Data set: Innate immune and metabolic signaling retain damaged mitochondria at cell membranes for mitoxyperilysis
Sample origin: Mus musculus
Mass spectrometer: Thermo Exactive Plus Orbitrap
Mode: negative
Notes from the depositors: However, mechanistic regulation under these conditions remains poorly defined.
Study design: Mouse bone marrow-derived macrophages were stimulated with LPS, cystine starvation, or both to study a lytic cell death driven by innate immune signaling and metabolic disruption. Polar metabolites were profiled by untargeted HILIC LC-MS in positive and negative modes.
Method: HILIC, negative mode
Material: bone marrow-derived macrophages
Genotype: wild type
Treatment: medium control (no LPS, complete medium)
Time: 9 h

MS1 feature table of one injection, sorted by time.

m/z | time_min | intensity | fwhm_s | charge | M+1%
397.2265 | 2.35 | 8.2e4 | 10 | - | -
158.9391 | 2.35 | 7.8e4 | 97 | - | -
229.0537 | 2.35 | 7.5e4 | 17 | - | -
223.1009 | 2.35 | 6.8e4 | 10 | - | -
118.9269 | 2.35 | 6.6e4 | 87 | - | -
195.0155 | 2.35 | 5.6e4 | 10 | - | -
281.1245 | 2.35 | 4.5e4 | 15 | - | -
247.9789 | 2.35 | 4.2e4 | 12 | - | -
183.0048 | 2.40 | 7.1e5 | 12 | 1 | 5
118.9926 | 2.40 | 5.6e5 | 12 | - | -
162.9825 | 2.40 | 4.6e5 | 12 | - | -
181.0177 | 2.40 | 2.5e5 | 57 | - | -
214.9633 | 2.40 | 1.6e5 | 12 | - | -
167.0020 | 2.40 | 1.2e5 | 22 | - | -
279.1269 | 2.40 | 6.2e4 | 15 | - | -
305.0453 | 2.40 | 5.0e4 | 12 | - | -
188.0024 | 2.40 | 4.6e4 | 15 | - | -
226.0179 | 2.44 | 4.7e5 | 12 | 1 | 7
265.0748 | 2.44 | 3.4e5 | 15 | 1 | 9
181.0541 | 2.44 | 2.5e5 | 10 | - | -
283.2640 | 2.44 | 1.9e5 | 65 | - | -
168.9813 | 2.44 | 1.9e5 | 17 | - | -
351.1635 | 2.44 | 1.6e5 | 10 | 1 | 24
231.0331 | 2.44 | 1.3e5 | 12 | - | -
216.9941 | 2.44 | 1.3e5 | 22 | - | -
274.1249 | 2.44 | 9.0e4 | 27 | 2 | 32
196.0615 | 2.44 | 6.7e4 | 12 | - | -
493.2626 | 2.44 | 5.4e4 | 7 | - | -
133.9918 | 2.44 | 5.4e4 | 20 | - | -
395.1289 | 2.44 | 5.0e4 | 10 | - | -
218.9912 | 2.44 | 4.2e4 | 17 | - | -
161.9868 | 2.44 | 4.2e4 | 12 | - | -
212.0024 | 2.48 | 1.4e6 | 12 | 1 | 7
230.0127 | 2.48 | 2.2e5 | 17 | 1 | 10
233.1545 | 2.48 | 1.1e5 | 98 | 1 | 17
355.0645 | 2.48 | 1.1e5 | 15 | 1 | 24
152.9864 | 2.48 | 1.1e5 | 42 | - | -
114.9341 | 2.48 | 8.2e4 | 77 | - | -
96.9600 | 2.48 | 7.7e4 | 25 | - | -
167.0383 | 2.48 | 7.5e4 | 15 | - | -
166.0222 | 2.48 | 7.5e4 | 12 | - | -
447.0907 | 2.48 | 6.7e4 | 10 | - | -
191.1078 | 2.48 | 6.2e4 | 55 | - | -
119.9761 | 2.48 | 5.7e4 | 12 | - | -
239.0958 | 2.48 | 5.6e4 | 15 | - | -
273.0437 | 2.48 | 4.3e4 | 10 | - | -
256.2361 | 2.48 | 4.2e4 | 67 | - | -
250.0753 | 2.48 | 4.2e4 | 12 | - | -
481.2991 | 2.52 | 8.9e4 | 10 | - | -
199.0282 | 2.52 | 4.9e4 | 17 | - | -
196.0107 | 2.56 | 2.1e5 | 15 | - | -
236.0962 | 2.60 | 7.8e5 | 10 | 1 | 6
242.0129 | 2.60 | 6.5e5 | 15 | 1 | 7
84.9510 | 2.60 | 3.5e5 | 25 | - | -
157.1234 | 2.60 | 9.7e4 | 65 | - | -
147.9466 | 2.60 | 8.2e4 | 84 | - | -
60.0167 | 2.60 | 7.5e4 | 57 | - | -
483.1692 | 2.60 | 7.4e4 | 12 | 1 | 23
273.1339 | 2.60 | 5.9e4 | 25 | - | -
153.0227 | 2.60 | 5.7e4 | 20 | - | -
353.2155 | 2.60 | 4.8e4 | 12 | - | -
281.1427 | 2.60 | 4.3e4 | 17 | - | -
247.0280 | 2.60 | 4.2e4 | 20 | - | -
183.0116 | 2.60 | 4.2e4 | 10 | - | -
284.2673 | 2.60 | 4.1e4 | 65 | - | -
82.9539 | 2.64 | 1.1e6 | 23 | - | -
255.2328 | 2.64 | 2.4e5 | 67 | - | -
125.9289 | 2.64 | 1.9e5 | 166 | - | -
251.0957 | 2.64 | 1.9e5 | 12 | 1 | 8
255.0694 | 2.64 | 4.6e4 | 12 | - | -
188.9864 | 2.68 | 3.8e5 | 20 | 1 | 6
197.0489 | 2.68 | 1.1e5 | 20 | - | -
222.0771 | 2.68 | 1.1e5 | 10 | - | -
139.0071 | 2.73 | 3.8e5 | 20 | - | -
181.9918 | 2.73 | 1.3e5 | 18 | - | -
259.1112 | 2.73 | 8.1e4 | 27 | 2 | 25
397.2054 | 2.73 | 7.6e4 | 20 | 1 | 25
75.0084 | 2.73 | 4.7e4 | 55 | - | -
94.9808 | 2.77 | 3.6e5 | 52 | - | -
117.9287 | 2.77 | 2.8e5 | 75 | - | -
121.0295 | 2.77 | 1.4e5 | 105 | - | -
155.0018 | 2.77 | 7.7e4 | 65 | - | -
289.0868 | 2.77 | 4.1e4 | 103 | 1 | 27
213.0324 | 2.81 | 3.5e5 | 18 | 1 | 8
233.0276 | 2.81 | 1.3e5 | 103 | 1 | 16
87.0086 | 2.81 | 8.6e4 | 50 | - | -
169.0870 | 2.81 | 5.1e4 | 98 | - | -
112.9992 | 2.81 | 4.9e4 | 103 | - | -
473.2825 | 2.89 | 4.4e5 | 10 | 1 | 27
141.0170 | 2.94 | 1.7e5 | 57 | - | -
124.9914 | 2.94 | 1.4e5 | 30 | - | -
146.9660 | 2.94 | 7.5e4 | 23 | - | -
315.1364 | 2.94 | 7.2e4 | 10 | - | -
119.9470 | 2.98 | 4.6e4 | 23 | - | -
204.9731 | 3.02 | 2.6e5 | 15 | 1 | 6
277.1443 | 3.02 | 1.0e5 | 10 | - | -
197.0125 | 3.02 | 6.9e4 | 20 | - | -
183.0332 | 3.02 | 4.7e4 | 45 | - | -
207.0121 | 3.06 | 2.0e5 | 12 | 1 | 8
365.0564 | 3.06 | 6.1e4 | 10 | - | -
213.0227 | 3.06 | 5.5e4 | 15 | - | -
161.0242 | 3.06 | 5.5e4 | 7 | - | -
399.2208 | 3.06 | 4.6e4 | 10 | - | -
219.9839 | 3.10 | 5.0e4 | 15 | - | -
213.0438 | 3.14 | 1.8e5 | 22 | 1 | 7
60.0166 | 3.14 | 9.6e4 | 20 | - | -
136.8631 | 3.14 | 9.5e4 | 79 | - | -
263.0710 | 3.14 | 6.2e4 | 15 | 1 | 17
87.0086 | 3.14 | 6.1e4 | 32 | - | -
307.2381 | 3.14 | 5.4e4 | 20 | - | -
637.1856 | 3.18 | 1.6e5 | 17 | 1 | 41
250.0635 | 3.18 | 1.4e5 | 17 | 1 | 18
161.0242 | 3.18 | 1.1e5 | 12 | 1 | 10
310.1047 | 3.18 | 1.1e5 | 15 | - | -
306.0895 | 3.18 | 8.4e4 | 20 | - | -
152.9863 | 3.18 | 8.2e4 | 24 | - | -
187.0395 | 3.18 | 8.0e4 | 15 | - | -
111.9751 | 3.18 | 6.2e4 | 32 | - | -
212.9792 | 3.18 | 6.2e4 | 32 | - | -
250.0608 | 3.18 | 5.9e4 | 17 | 1 | 16
76.9010 | 3.18 | 5.4e4 | 15 | - | -
293.1797 | 3.18 | 4.9e4 | 32 | - | -
61.0176 | 3.18 | 4.2e4 | 47 | - | -
215.0020 | 3.22 | 8.5e4 | 17 | - | -
227.9972 | 3.22 | 7.8e4 | 20 | - | -
307.1570 | 3.22 | 7.2e4 | 12 | - | -
306.9570 | 3.22 | 4.7e4 | 17 | 1 | 27
199.0070 | 3.26 | 1.1e5 | 42 | 1 | 11
180.0337 | 3.26 | 7.0e4 | 15 | - | -
465.3042 | 3.26 | 5.3e4 | 32 | - | -
429.0801 | 3.26 | 5.0e4 | 30 | - | -
392.0750 | 3.31 | 1.1e5 | 15 | 1 | 26
248.9731 | 3.35 | 1.8e5 | 10 | - | -
357.1013 | 3.35 | 7.5e4 | 25 | 1 | 20
195.9532 | 3.39 | 9.8e4 | 30 | - | -
134.8947 | 3.39 | 6.1e4 | 54 | - | -
204.3755 | 3.39 | 5.1e4 | 27 | - | -
79.9570 | 3.39 | 4.9e4 | 30 | - | -
166.0145 | 3.39 | 4.3e4 | 30 | - | -
61.9929 | 3.43 | 4.8e4 | 17 | - | -
125.9002 | 3.47 | 4.1e5 | 128 | - | -
126.9049 | 3.47 | 9.6e4 | 17 | - | -
62.9848 | 3.55 | 1.7e5 | 25 | - | -
325.1840 | 3.55 | 1.1e5 | 30 | 1 | 18
311.1683 | 3.55 | 1.0e5 | 30 | 1 | 19
213.0437 | 3.55 | 7.2e4 | 12 | - | -
119.9469 | 3.55 | 6.3e4 | 22 | - | -
339.1996 | 3.55 | 6.1e4 | 32 | 1 | 25
152.9862 | 3.55 | 4.8e4 | 30 | 1 | 9
146.9660 | 3.59 | 1.2e6 | 64 | - | -
297.0471 | 3.59 | 8.5e5 | 10 | - | -
298.0465 | 3.59 | 1.4e5 | 7 | - | -
299.0439 | 3.59 | 8.5e4 | 7 | - | -
115.0036 | 3.59 | 4.4e4 | 59 | - | -
223.0283 | 3.63 | 8.0e5 | 10 | 1 | 3
224.0279 | 3.63 | 8.2e4 | 10 | - | -
61.9823 | 3.63 | 5.0e4 | 15 | - | -
301.1659 | 3.68 | 7.1e4 | 7 | - | -
239.0595 | 3.72 | 2.8e5 | 15 | 1 | 5
648.3259 | 3.72 | 5.7e4 | 10 | - | -
240.0591 | 3.72 | 4.1e4 | 15 | - | -
165.0409 | 3.76 | 7.9e5 | 7 | - | -
149.0095 | 3.76 | 7.1e4 | 7 | - | -
62.0008 | 3.76 | 4.6e4 | 12 | - | -
443.2474 | 3.80 | 1.1e5 | 7 | - | -
506.2427 | 3.80 | 8.8e4 | 7 | - | -
416.0220 | 3.80 | 7.8e4 | 7 | - | -
479.2240 | 3.80 | 7.6e4 | 7 | - | -
166.0404 | 3.80 | 6.2e4 | 7 | - | -
423.0739 | 3.80 | 5.8e4 | 7 | - | -
62.0004 | 3.80 | 5.1e4 | 12 | - | -
313.0783 | 3.84 | 1.7e5 | 10 | - | -
61.9753 | 3.84 | 4.6e4 | 10 | - | -
211.1340 | 3.88 | 9.5e5 | 10 | 1 | 9
62.9848 | 3.88 | 2.4e5 | 15 | - | -
167.1441 | 3.88 | 5.0e4 | 10 | - | -
61.9822 | 3.88 | 4.7e4 | 10 | - | -
169.8337 | 3.92 | 6.6e4 | 64 | - | -
167.8367 | 3.97 | 7.0e4 | 69 | - | -
194.8555 | 3.97 | 5.7e4 | 49 | - | -
239.0596 | 4.01 | 1.0e6 | 10 | 1 | 5
223.0283 | 4.01 | 5.8e5 | 10 | 1 | 4
240.0591 | 4.01 | 1.2e5 | 12 | - | -
224.0278 | 4.01 | 8.2e4 | 15 | - | -
275.0360 | 4.01 | 7.1e4 | 7 | - | -
61.9749 | 4.01 | 6.3e4 | 15 | - | -
169.0870 | 4.05 | 6.1e4 | 12 | - | -
239.1288 | 4.09 | 1.1e6 | 10 | 1 | 10
195.1390 | 4.09 | 3.3e5 | 10 | 1 | 9
61.9824 | 4.09 | 9.6e4 | 17 | - | -
438.2440 | 4.09 | 5.1e4 | 10 | - | -
61.9748 | 4.09 | 4.5e4 | 10 | - | -
301.1659 | 4.13 | 7.7e4 | 10 | - | -
61.9826 | 4.13 | 6.6e4 | 25 | - | -
193.0868 | 4.17 | 1.3e5 | 10 | - | -
61.9753 | 4.21 | 7.2e4 | 10 | - | -
62.0008 | 4.21 | 4.4e4 | 27 | - | -
213.0437 | 4.25 | 1.6e5 | 32 | 1 | 6
61.9932 | 4.25 | 1.4e5 | 17 | - | -
61.9944 | 4.25 | 6.1e4 | 24 | - | -
